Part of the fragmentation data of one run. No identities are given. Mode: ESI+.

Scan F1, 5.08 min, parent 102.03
79.0184: 100
88.0236: 64
97.0289: 5

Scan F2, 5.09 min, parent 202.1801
156.1746: 5
174.1851: 100
184.1694: 34
202.1799: 40

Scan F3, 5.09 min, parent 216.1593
76.0398: 9
90.0918: 6
142.1590: 35
170.1537: 67
188.1643: 100
198.1488: 6
216.1589: 22

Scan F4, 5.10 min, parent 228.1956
81.0704: 20
83.0860: 28
95.0859: 63
97.1015: 29
109.1015: 56
119.0856: 18
133.1013: 23
175.1481: 100
193.1586: 54
228.1965: 28

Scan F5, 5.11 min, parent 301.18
97.0654: 10
121.0650: 36
147.0802: 21
149.0959: 25
163.1122: 10
173.0959: 21
187.1117: 13
265.1581: 32
283.1689: 99
301.1810: 100

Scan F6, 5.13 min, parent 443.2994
81.0703: 27
95.0860: 35
99.0807: 40
103.0393: 72
113.0960: 25
353.2474: 23
371.2571: 44
389.2700: 62
407.2801: 100
425.2909: 54

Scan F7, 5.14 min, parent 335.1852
151.1115: 44
167.0701: 44
179.1064: 31
195.1016: 27
237.1118: 80
271.1692: 29
275.1645: 26
299.1642: 55
317.1747: 100
335.1840: 50

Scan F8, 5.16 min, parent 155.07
81.0340: 3
90.9482: 4
95.0496: 100
97.0651: 11
113.9639: 22
123.0441: 4
125.0598: 14
127.0754: 22
131.9743: 10
155.0702: 39

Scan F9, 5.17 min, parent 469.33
187.1480: 39
201.1633: 38
205.1583: 26
219.1744: 28
405.3155: 62
407.3306: 22
423.3263: 36
433.3060: 24
451.3220: 49
469.3335: 100

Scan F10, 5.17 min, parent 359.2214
121.0650: 5
147.0803: 7
173.0961: 5
267.1739: 16
271.2045: 5
295.2052: 48
313.2157: 100
323.2001: 7
341.2107: 50
359.2212: 82

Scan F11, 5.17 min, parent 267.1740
107.0858: 7
121.0649: 39
133.1012: 16
135.0804: 15
147.0804: 9
147.1167: 40
159.1167: 22
171.0802: 14
173.0959: 9
267.1741: 100

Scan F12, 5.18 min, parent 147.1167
79.0547: 1
81.0704: 2
84.0813: 5
91.0547: 15
93.0704: 2
105.0702: 42
119.0857: 25
123.9645: 10
130.0863: 3
147.1167: 100

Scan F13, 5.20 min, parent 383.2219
121.0649: 10
135.0804: 20
145.1012: 13
147.0803: 14
173.0959: 14
265.1583: 19
319.2050: 41
337.2155: 100
347.1997: 16
365.2104: 19

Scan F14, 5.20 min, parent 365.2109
121.0649: 26
135.0804: 51
145.1010: 18
147.0803: 25
173.0959: 26
265.1582: 16
319.2052: 51
337.2157: 42
347.1999: 73
365.2108: 100

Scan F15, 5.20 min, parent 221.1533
81.0704: 16
95.0859: 14
105.0702: 13
109.0651: 61
113.0963: 27
161.1324: 19
175.1480: 36
185.1324: 38
203.1429: 67
221.1534: 100

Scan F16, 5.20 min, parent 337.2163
121.0649: 13
121.1013: 10
135.0804: 25
147.0804: 15
157.1011: 9
159.1167: 9
173.0960: 10
265.1582: 26
319.2046: 28
337.2155: 100

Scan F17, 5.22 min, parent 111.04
79.0184: 4
81.0340: 4
83.0497: 6
87.0045: 11
88.0047: 100
97.0099: 72
106.0152: 4

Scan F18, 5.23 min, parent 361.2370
119.0858: 10
133.1010: 8
187.1481: 5
269.1896: 19
279.2104: 5
297.2209: 68
315.2314: 94
325.2157: 7
343.2262: 100
361.2367: 61

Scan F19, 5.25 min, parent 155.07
90.9481: 4
95.0495: 100
97.0652: 9
112.0521: 3
113.9639: 21
123.0442: 4
125.0597: 12
127.0754: 24
131.9742: 10
155.0701: 39

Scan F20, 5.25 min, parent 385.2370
121.0649: 22
135.0804: 23
147.0803: 21
171.0803: 10
173.0959: 21
187.1480: 9
321.2206: 35
331.2052: 24
349.2157: 36
367.2263: 100

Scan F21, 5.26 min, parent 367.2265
121.0649: 23
135.0804: 22
147.0803: 22
171.0802: 11
173.0960: 24
187.1479: 13
321.2207: 34
331.2049: 19
349.2155: 29
367.2263: 100

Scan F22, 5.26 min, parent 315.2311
81.0703: 4
119.0858: 9
121.0649: 16
133.1011: 9
135.1171: 10
187.1479: 7
269.1903: 7
297.1851: 6
297.2203: 49
315.2310: 100

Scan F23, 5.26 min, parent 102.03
79.0184: 100
88.0237: 75
97.0293: 3

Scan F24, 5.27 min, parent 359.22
121.0648: 10
147.0804: 9
173.0958: 6
207.1378: 6
267.1741: 15
295.2050: 29
313.2157: 62
323.1993: 10
341.2107: 30
359.2214: 100

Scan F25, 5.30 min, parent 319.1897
125.0962: 8
149.0960: 12
165.0909: 100
177.0907: 9
189.0909: 7
203.1064: 25
273.1482: 8
283.1688: 39
301.1794: 70
319.1899: 40

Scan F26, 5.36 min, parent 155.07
81.0340: 4
95.0496: 100
97.0652: 10
112.0521: 4
113.9639: 18
123.0441: 4
125.0598: 14
127.0754: 23
131.9743: 9
155.0702: 40

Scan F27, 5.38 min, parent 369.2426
95.0860: 16
121.0649: 19
147.0803: 100
161.0958: 14
173.0960: 68
209.1534: 31
235.1690: 18
333.2206: 20
351.2291: 22
369.2415: 90

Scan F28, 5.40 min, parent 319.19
149.0961: 15
165.0909: 100
177.0905: 11
203.1065: 24
259.1292: 11
273.1822: 9
283.1689: 44
291.1581: 9
301.1798: 75
319.1899: 52

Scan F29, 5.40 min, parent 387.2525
121.0649: 72
147.0803: 100
167.1065: 29
173.0959: 69
209.1532: 22
235.1689: 40
333.2206: 22
351.2310: 27
369.2418: 52
387.2524: 24

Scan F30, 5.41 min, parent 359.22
121.0650: 6
147.0803: 7
173.0957: 9
267.1740: 18
285.1846: 33
295.2053: 30
313.2156: 45
323.1998: 16
341.2102: 28
359.2213: 100

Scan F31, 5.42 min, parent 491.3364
165.0909: 100
177.0907: 5
179.1062: 4
191.1065: 5
203.1066: 9
205.1221: 15
419.2946: 5
437.3048: 23
455.3151: 31
473.3263: 46

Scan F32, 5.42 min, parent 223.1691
81.0704: 75
95.0859: 100
107.0858: 30
109.1014: 87
149.0232: 28
161.1323: 21
163.1480: 44
187.1479: 64
205.1586: 39
223.1689: 96

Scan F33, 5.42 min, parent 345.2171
141.0548: 3
146.0598: 3
147.0554: 6
206.0688: 4
219.0759: 6
271.2053: 5
284.2004: 9
285.1958: 33
327.2346: 4
345.2159: 100

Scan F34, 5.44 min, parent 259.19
81.0704: 31
95.0859: 66
107.0858: 32
109.1015: 87
163.1479: 44
177.1638: 22
187.1480: 100
205.1586: 64
223.1690: 100
259.1893: 83

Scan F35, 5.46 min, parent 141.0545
81.0341: 35
85.0655: 5
95.0494: 3
95.0858: 5
100.0760: 19
109.0287: 100
111.0445: 5
113.0600: 26
141.0548: 21

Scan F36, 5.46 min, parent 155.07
81.0340: 4
95.0495: 100
97.0652: 11
112.0521: 4
113.9639: 15
123.0441: 5
125.0598: 13
127.0754: 25
131.9742: 6
155.0701: 40

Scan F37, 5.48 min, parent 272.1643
104.0709: 2
162.0561: 1
172.0752: 1
183.1740: 2
195.1378: 1
198.0914: 1
254.0468: 1
254.2475: 17
255.1575: 3
272.1642: 100

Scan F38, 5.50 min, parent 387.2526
121.0650: 28
147.0804: 13
167.1066: 16
179.1069: 11
235.1690: 12
323.2365: 48
333.2212: 9
351.2312: 31
369.2419: 100
387.2528: 42

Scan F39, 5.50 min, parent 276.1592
97.1015: 43
107.0857: 33
125.0961: 100
127.1118: 40
132.0444: 30
134.0600: 61
160.0391: 31
178.0497: 54
258.1484: 99
276.1591: 31

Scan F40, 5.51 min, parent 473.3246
165.0909: 100
173.1318: 19
187.1478: 26
189.1638: 21
201.1635: 17
205.1223: 16
409.3107: 73
437.3059: 51
455.3170: 47
473.3271: 35

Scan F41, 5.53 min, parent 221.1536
93.0704: 17
105.0702: 17
119.0859: 26
161.0959: 20
161.1325: 58
175.1485: 32
185.1324: 34
203.1430: 52
203.1794: 17
221.1533: 100

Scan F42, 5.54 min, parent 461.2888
251.1793: 14
269.1897: 100
425.2649: 4
461.2913: 33

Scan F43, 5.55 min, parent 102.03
79.0185: 100
88.0237: 69
97.0290: 4

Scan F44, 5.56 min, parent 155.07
81.0704: 4
95.0496: 100
95.0860: 5
97.0652: 10
113.9639: 15
123.0441: 5
125.0598: 13
127.0754: 24
131.9743: 7
155.0702: 43

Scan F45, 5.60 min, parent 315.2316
81.0704: 10
95.0859: 23
121.0649: 100
135.0803: 14
137.1324: 13
147.0802: 12
163.1479: 82
173.0960: 12
297.2208: 33
315.2314: 30

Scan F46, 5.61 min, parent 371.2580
89.0601: 6
95.0862: 3
97.0652: 4
109.0651: 7
133.0858: 6
229.1586: 3
243.1743: 3
335.2357: 23
353.2467: 49
371.2581: 100

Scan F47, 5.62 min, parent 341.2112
121.0649: 15
121.1012: 6
133.1012: 7
147.0803: 41
171.0803: 7
173.0960: 20
187.1116: 7
267.1740: 15
295.2053: 11
341.2107: 100

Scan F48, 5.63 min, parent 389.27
89.0600: 2
97.0652: 10
109.0650: 9
123.0806: 3
171.1379: 4
325.2511: 4
335.2365: 12
353.2469: 23
371.2574: 33
389.2682: 100

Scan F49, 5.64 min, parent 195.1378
95.0859: 37
107.0858: 13
109.1015: 100
111.0807: 37
125.0962: 30
139.0753: 41
149.1324: 65
151.1480: 27
167.1429: 54
195.1378: 42

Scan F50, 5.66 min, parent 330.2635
97.1016: 10
99.0808: 29
125.0962: 20
151.1117: 21
161.1324: 17
171.1014: 13
179.1429: 27
189.1120: 67
277.2159: 100
295.2263: 57

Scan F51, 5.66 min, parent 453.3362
171.1378: 75
177.1637: 21
187.1480: 36
189.1636: 36
201.1635: 48
205.1583: 40
219.1739: 47
407.3311: 79
435.3240: 25
453.3377: 100

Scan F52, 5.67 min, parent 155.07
95.0495: 100
96.0573: 3
97.0651: 10
112.0521: 4
113.9639: 12
123.0442: 4
125.0597: 13
127.0753: 24
131.9742: 5
155.0701: 39

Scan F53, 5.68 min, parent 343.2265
121.0649: 100
135.1168: 36
147.0803: 10
163.1479: 20
267.1740: 11
269.1896: 49
297.2208: 26
307.2051: 16
325.2157: 35
343.2264: 32

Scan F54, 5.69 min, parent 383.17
85.1016: 8
143.0338: 67
145.0495: 60
155.0703: 3
171.1379: 5
203.1432: 4
225.0061: 100
243.0166: 8

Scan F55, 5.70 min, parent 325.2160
121.0649: 40
135.1168: 12
147.0803: 8
163.1479: 9
205.1586: 7
217.1586: 13
267.1740: 12
269.1895: 9
307.2051: 24
325.2159: 100

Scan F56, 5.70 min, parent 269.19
81.0704: 9
121.0649: 78
135.0806: 8
135.1168: 100
147.0803: 11
147.1168: 14
149.1324: 18
161.1323: 11
173.0960: 22
187.1116: 9

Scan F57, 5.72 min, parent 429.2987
95.0861: 12
121.0650: 59
135.1168: 100
173.0960: 15
231.2105: 17
269.1897: 90
325.2159: 20
365.2835: 72
393.2783: 15
411.2877: 55

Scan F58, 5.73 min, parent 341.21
121.0650: 100
135.0804: 9
147.0803: 15
161.1323: 11
173.0959: 12
207.1378: 19
267.1741: 16
295.2052: 24
323.2001: 67
341.2107: 43

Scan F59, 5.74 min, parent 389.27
97.0653: 5
215.1791: 14
229.1581: 5
231.1734: 4
307.2411: 5
325.2522: 100
335.2365: 18
353.2467: 49
371.2577: 84
389.2690: 53

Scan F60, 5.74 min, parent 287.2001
97.0652: 3
143.0855: 3
185.1323: 24
199.1480: 4
201.1635: 5
203.1428: 23
217.1586: 6
251.1793: 3
269.1899: 13
287.2036: 100

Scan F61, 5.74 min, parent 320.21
81.0704: 23
123.1170: 100
183.1378: 17
243.1589: 48

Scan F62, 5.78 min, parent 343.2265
121.0649: 100
135.1169: 38
147.0804: 10
163.1480: 18
267.1739: 9
269.1896: 55
297.2211: 28
307.2056: 18
325.2156: 34
343.2264: 35

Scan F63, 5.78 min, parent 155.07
81.0340: 4
95.0496: 100
97.0651: 11
112.0520: 4
113.9639: 12
123.0441: 4
125.0598: 12
127.0754: 24
131.9742: 4
155.0701: 41

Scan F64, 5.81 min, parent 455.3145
95.0858: 21
175.1479: 38
187.1481: 60
189.1630: 31
283.2271: 50
391.2984: 24
409.3089: 100
411.3261: 48
437.3047: 20
455.3088: 64

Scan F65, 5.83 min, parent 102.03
79.0184: 100
88.0236: 79

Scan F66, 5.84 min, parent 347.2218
165.0909: 79
177.0909: 11
177.1273: 14
203.1064: 49
205.1221: 16
217.1221: 11
311.2000: 28
319.1900: 10
329.2105: 80
347.2211: 100

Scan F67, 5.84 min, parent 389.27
145.1009: 5
147.1166: 14
165.1273: 3
307.2414: 7
325.2521: 70
335.2365: 12
353.2469: 28
371.2576: 100
389.2683: 21

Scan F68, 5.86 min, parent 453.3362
175.1478: 9
177.1637: 13
187.1479: 13
189.1636: 17
201.1635: 38
205.1585: 100
247.1691: 9
407.3305: 75
435.3255: 25
453.3374: 38

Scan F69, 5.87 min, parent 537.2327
357.2606: 54
439.2660: 100
457.2762: 10
537.2330: 39

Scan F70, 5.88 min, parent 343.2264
121.0649: 27
133.1011: 6
135.1168: 11
163.1480: 5
207.1377: 9
269.1896: 18
297.2207: 12
307.2052: 5
325.2157: 13
343.2263: 100

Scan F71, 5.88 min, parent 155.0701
81.0341: 4
83.0861: 15
95.0496: 100
97.0652: 10
113.9639: 11
123.0442: 5
125.0598: 12
127.0754: 24
131.9743: 4
155.0702: 40

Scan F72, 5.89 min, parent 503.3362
163.1478: 12
173.1325: 14
175.1482: 10
189.1635: 11
203.1793: 100
393.3148: 16
395.3307: 12
411.3252: 28
439.3203: 54
457.3309: 86

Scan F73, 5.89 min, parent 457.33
177.1637: 31
187.1480: 57
189.1637: 34
201.1637: 31
203.1792: 78
205.1586: 29
393.3146: 49
411.3256: 85
439.3203: 36
457.3314: 100

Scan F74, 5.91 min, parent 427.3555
95.0860: 26
149.0961: 100
175.1117: 21
189.1273: 50
203.1795: 32
225.0061: 17
355.2628: 19
391.2865: 17
409.3465: 25
427.3599: 55

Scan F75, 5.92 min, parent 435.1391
98.9845: 49
369.0815: 4
389.1077: 12
394.1118: 8
407.1181: 22
412.1235: 100
417.3089: 12
430.1340: 38

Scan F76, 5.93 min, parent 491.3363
95.0859: 6
149.0963: 6
165.0909: 100
203.1063: 9
205.1221: 23
409.3087: 12
427.3238: 13
437.3051: 12
455.3147: 49
473.3262: 32

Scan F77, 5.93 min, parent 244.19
76.0400: 8
83.0860: 33
90.0919: 9
170.1901: 25
174.1853: 7
184.1694: 46
198.1850: 78
216.1954: 100
226.1799: 12
244.1896: 28

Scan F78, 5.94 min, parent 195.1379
81.0704: 99
93.0703: 83
95.0860: 51
107.0858: 41
133.1012: 42
135.1168: 66
149.1324: 72
159.1167: 57
177.1273: 40
195.1378: 100

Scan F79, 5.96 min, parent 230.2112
184.2054: 4
202.2164: 100
212.2007: 33
230.2112: 60

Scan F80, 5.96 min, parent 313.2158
121.0649: 100
135.0804: 8
135.1167: 11
147.0803: 12
161.0959: 11
161.1324: 10
173.0960: 6
179.1429: 12
295.2049: 34
313.2159: 60

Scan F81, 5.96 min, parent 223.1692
81.0704: 20
93.0703: 29
95.0859: 20
107.0858: 29
109.1014: 18
121.1013: 25
163.1479: 100
187.1479: 24
205.1587: 35
223.1685: 64

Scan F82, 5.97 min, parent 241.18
81.0704: 26
95.0859: 14
107.0858: 15
121.1013: 20
123.1169: 13
163.0388: 18
163.1479: 100
181.1585: 69
223.1692: 17
241.1765: 14

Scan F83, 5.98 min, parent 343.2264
121.0649: 100
135.1168: 41
147.0802: 11
163.1479: 21
173.0957: 12
269.1896: 62
297.2208: 33
307.2051: 15
325.2156: 39
343.2261: 52

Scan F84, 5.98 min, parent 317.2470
95.0859: 4
97.0652: 21
109.0650: 15
109.1014: 3
123.1168: 2
203.1791: 2
273.2219: 3
281.2258: 6
299.2360: 9
317.2470: 100

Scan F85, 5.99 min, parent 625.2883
89.0603: 3
299.2561: 5
445.3129: 98
527.3185: 100
545.3292: 16
625.2845: 67

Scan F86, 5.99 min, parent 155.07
81.0340: 4
95.0495: 100
97.0652: 10
112.0521: 4
113.9639: 11
123.0440: 4
125.0598: 13
127.0754: 22
131.9742: 4
155.0701: 42

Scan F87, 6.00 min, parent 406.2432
93.0703: 6
107.0858: 15
121.1013: 6
149.1324: 100
209.1533: 3
269.1746: 7
329.1953: 32

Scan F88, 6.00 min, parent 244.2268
83.0860: 3
87.0445: 6
170.1900: 8
184.2058: 11
198.1852: 24
202.2164: 100
216.1956: 34
226.1817: 3
226.2161: 16
244.2267: 92

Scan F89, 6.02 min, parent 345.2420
83.0496: 1
97.0651: 25
109.0650: 19
253.1945: 3
271.2051: 9
281.2261: 3
299.2361: 5
309.2205: 2
327.2317: 4
345.2420: 100

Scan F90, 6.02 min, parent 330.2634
81.0704: 36
109.1014: 32
139.1116: 27
149.1324: 44
155.1065: 46
173.1172: 100
195.1378: 68
277.2158: 92
289.2161: 26
295.2263: 56

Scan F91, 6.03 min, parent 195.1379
81.0704: 100
93.0703: 72
95.0859: 41
107.0858: 37
133.1011: 39
135.1168: 51
149.1324: 64
159.1167: 43
167.0702: 52
195.1377: 75

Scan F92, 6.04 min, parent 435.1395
98.9845: 100
369.0808: 12
389.1074: 26
394.1112: 8
399.2895: 3
407.1180: 48
412.1232: 86
417.3015: 5
430.1337: 35

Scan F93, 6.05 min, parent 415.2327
81.0704: 5
89.0602: 6
91.0546: 5
105.0703: 5
119.0857: 100
133.1012: 11
147.1166: 6
175.1480: 39
235.1692: 7
397.3152: 5

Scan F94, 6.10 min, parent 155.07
81.0340: 4
95.0496: 100
97.0652: 11
112.0521: 4
113.9639: 9
123.0442: 3
125.0598: 12
127.0754: 25
131.9742: 4
155.0701: 45

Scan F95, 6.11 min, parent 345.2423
97.0651: 27
109.0650: 21
141.0545: 6
155.0702: 4
253.1941: 4
271.2053: 9
281.2261: 4
299.2363: 6
327.2307: 5
345.2419: 100

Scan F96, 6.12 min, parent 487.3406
103.0394: 24
147.1169: 20
187.1481: 39
201.1637: 20
247.1690: 48
423.3274: 47
441.3372: 53
451.3259: 29
469.3328: 69
487.3456: 100

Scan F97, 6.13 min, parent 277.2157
81.0703: 10
93.0702: 11
95.0858: 8
107.0858: 10
121.1011: 12
135.1165: 18
137.0595: 7
149.1322: 10
259.2049: 10
277.2156: 100

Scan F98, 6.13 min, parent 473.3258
135.1169: 23
161.1314: 25
165.0909: 42
187.1479: 78
201.1632: 32
391.2982: 30
409.3093: 100
427.3200: 54
437.3027: 29
455.3158: 81

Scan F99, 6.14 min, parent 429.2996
121.0649: 61
133.0645: 21
135.1169: 32
147.0805: 35
173.0959: 58
269.1898: 33
277.2158: 71
393.2787: 36
411.2885: 100
429.2990: 75

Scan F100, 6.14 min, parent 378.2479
79.0549: 7
81.0705: 5
85.0653: 15
97.1014: 8
107.0858: 23
125.0963: 14
129.0547: 5
185.1172: 100
245.1382: 63
287.1490: 6

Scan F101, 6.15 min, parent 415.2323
91.0546: 4
95.0859: 3
105.0701: 7
119.0857: 23
133.1011: 10
147.1167: 5
175.1480: 100

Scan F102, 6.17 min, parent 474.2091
351.1255: 5
387.1501: 14
405.1613: 100
410.1666: 11
423.1713: 26
428.1774: 62
446.1891: 6

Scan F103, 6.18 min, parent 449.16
271.2053: 4
289.2158: 25
383.0971: 5
403.1229: 15
408.1272: 9
421.1338: 26
426.1390: 100
431.3175: 15
444.1497: 44

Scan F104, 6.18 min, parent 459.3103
109.1015: 14
163.1482: 16
187.1479: 47
189.1635: 15
201.1638: 10
207.1375: 13
377.2842: 15
395.2939: 61
397.3125: 39
441.2984: 100

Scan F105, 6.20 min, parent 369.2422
85.0653: 14
121.0649: 100
135.1169: 26
147.0803: 90
173.0958: 26
235.1689: 28
269.1898: 21
333.2204: 17
351.2301: 23
369.2421: 47

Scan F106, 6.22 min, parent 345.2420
97.0651: 7
187.1479: 18
215.1792: 9
243.1740: 17
253.1945: 6
261.1844: 16
271.2051: 17
299.2361: 10
327.2312: 16
345.2419: 100

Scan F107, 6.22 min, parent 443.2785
113.0597: 7
165.0909: 10
251.1795: 10
269.1895: 71
283.1689: 88
297.2206: 9
367.2267: 28
397.2729: 70
425.2672: 85
443.2764: 100

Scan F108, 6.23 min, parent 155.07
81.0340: 3
95.0495: 100
97.0651: 10
112.0521: 4
113.9639: 8
123.0440: 4
125.0598: 12
127.0754: 24
155.0701: 43

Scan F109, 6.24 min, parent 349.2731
303.2676: 18
331.2626: 100
349.2730: 13

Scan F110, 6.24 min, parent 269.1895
81.0704: 13
121.0649: 79
135.1168: 100
147.0805: 11
147.1167: 15
149.1324: 22
161.1324: 14
173.0959: 25
187.1116: 11
269.1917: 76

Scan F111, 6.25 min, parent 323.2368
95.0861: 8
107.0858: 7
121.0649: 52
135.0804: 7
147.0804: 21
173.0959: 15
189.1636: 34
201.1636: 7
203.1795: 10
323.2364: 100

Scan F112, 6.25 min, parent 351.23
121.0649: 39
135.0802: 7
147.0803: 22
161.0959: 10
173.0961: 14
231.1740: 6
323.2366: 8
333.2208: 38
333.2685: 9
351.2313: 100

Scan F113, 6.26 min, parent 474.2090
351.1266: 6
369.1418: 4
387.1501: 26
405.1613: 100
410.1668: 9
423.1711: 23
428.1776: 39
446.1866: 4

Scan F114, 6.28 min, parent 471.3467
177.1636: 41
189.1635: 27
201.1636: 39
203.1792: 43
205.1584: 65
345.2420: 28
407.3306: 49
425.3416: 64
453.3366: 100
471.3492: 100

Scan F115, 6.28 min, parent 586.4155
89.0601: 8
133.0859: 8
177.1120: 3
199.1690: 100
569.3887: 10
586.4153: 11

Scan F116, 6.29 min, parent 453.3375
109.1014: 20
163.1479: 29
175.1478: 14
177.1636: 26
187.1480: 16
201.1635: 36
203.1793: 27
407.3319: 16
448.1461: 15
453.3363: 100

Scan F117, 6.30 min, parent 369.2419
121.0649: 100
135.0802: 9
135.1168: 24
147.0801: 19
173.0959: 12
189.1636: 12
269.1895: 28
323.2370: 9
351.2313: 15
369.2418: 43

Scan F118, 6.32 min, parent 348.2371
81.0704: 26
95.0859: 95
109.1013: 26
151.1480: 100
211.1689: 37
271.1898: 54

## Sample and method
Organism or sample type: Homo sapiens
Mass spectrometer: Q Exactive
Method: Q Exactive
Material: feces
Study: AMG SeedGrant
Keywords: fecal, American gut, uk gut
